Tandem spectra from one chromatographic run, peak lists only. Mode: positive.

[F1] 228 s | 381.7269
  131.064:8
  133.097:8
  149.828:9
  156.133:55
  157.137:8
  183.146:100
  194.900:7
  198.102:8
  205.010:8
  264.882:9
  283.967:7
  296.192:7
  313.201:11
  321.205:8
  327.225:8
  331.223:10
  355.117:8
  370.887:7

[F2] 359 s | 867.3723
  134.996:4
  162.016:4
  162.046:3
  172.029:4
  210.878:3
  425.292:4
  437.196:4
  437.788:3
  453.166:100
  454.170:34
  455.168:11
  456.985:5
  506.847:4
  514.839:5
  681.325:4
  709.066:3
  720.887:4
  744.193:4

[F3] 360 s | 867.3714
  186.079:2
  409.663:2
  425.849:2
  437.191:6
  438.186:3
  445.158:2
  453.167:100
  453.230:4
  454.171:21
  455.167:19
  455.226:2
  456.172:6
  667.145:2

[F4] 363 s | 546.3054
  86.095:12
  119.079:100
  120.095:15
  132.097:14
  135.049:11
  135.077:20
  142.994:16
  157.092:13
  160.136:12
  181.000:14
  181.096:12
  182.942:20
  188.031:17
  257.102:11
  281.138:16
  437.194:21
  453.162:12
  471.155:23

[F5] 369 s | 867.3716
  453.168:100
  454.171:31
  455.167:13
  456.167:2

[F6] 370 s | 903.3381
  119.078:10
  201.141:9
  255.035:8
  395.006:7
  437.191:38
  489.133:100
  489.767:8
  490.141:26
  491.131:22
  492.133:11
  496.193:11
  507.140:8
  508.476:9
  593.853:8
  641.257:8
  715.655:8
  779.042:9
  867.352:9

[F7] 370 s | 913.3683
  160.078:10
  220.208:11
  281.154:9
  382.959:9
  437.190:100
  438.200:42
  439.201:15
  454.167:10
  494.154:9
  495.155:19
  496.109:9
  497.145:31
  499.167:60
  500.165:40
  500.234:14
  501.161:10
  505.098:13
  869.383:9

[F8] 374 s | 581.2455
  97.106:10
  101.052:10
  119.080:11
  151.047:8
  166.098:8
  168.071:8
  169.041:8
  234.196:8
  245.170:9
  288.156:8
  333.345:9
  374.929:8
  397.213:8
  436.992:8
  437.192:100
  437.257:7
  438.197:31
  481.888:8

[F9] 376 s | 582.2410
  161.003:13
  165.107:11
  166.092:12
  167.088:12
  169.116:9
  187.209:10
  205.001:10
  249.001:11
  256.892:9
  277.992:10
  284.188:14
  339.811:9
  364.202:20
  437.191:100
  438.191:57
  439.196:10
  485.202:11
  492.829:12

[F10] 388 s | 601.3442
  123.876:6
  159.086:5
  184.070:5
  301.172:6
  302.185:6
  303.008:5
  317.133:6
  321.172:13
  323.157:100
  323.249:6
  324.157:23
  324.231:7
  353.164:5
  355.169:5
  433.053:5
  452.225:7
  480.227:5
  491.012:6

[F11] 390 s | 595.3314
  164.113:15
  173.108:15
  290.903:13
  294.058:12
  312.040:13
  317.138:39
  318.145:13
  321.143:13
  323.160:25
  334.871:13
  335.152:100
  336.157:22
  353.165:53
  353.239:13
  483.203:12
  539.264:14
  539.326:13
  595.324:16

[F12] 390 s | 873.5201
  317.141:3
  323.158:3
  335.152:12
  353.161:15
  354.166:8
  397.899:3
  539.269:9
  540.269:4
  541.268:3
  595.329:100
  596.332:32
  596.406:3
  597.337:8
  598.278:3
  613.331:6
  614.352:3
  689.638:4
  690.695:4

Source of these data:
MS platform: maXis
Study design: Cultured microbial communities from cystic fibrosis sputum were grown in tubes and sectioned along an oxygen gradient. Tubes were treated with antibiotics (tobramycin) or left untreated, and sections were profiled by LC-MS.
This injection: run type: blank
Title: 3D WinCF Tubes
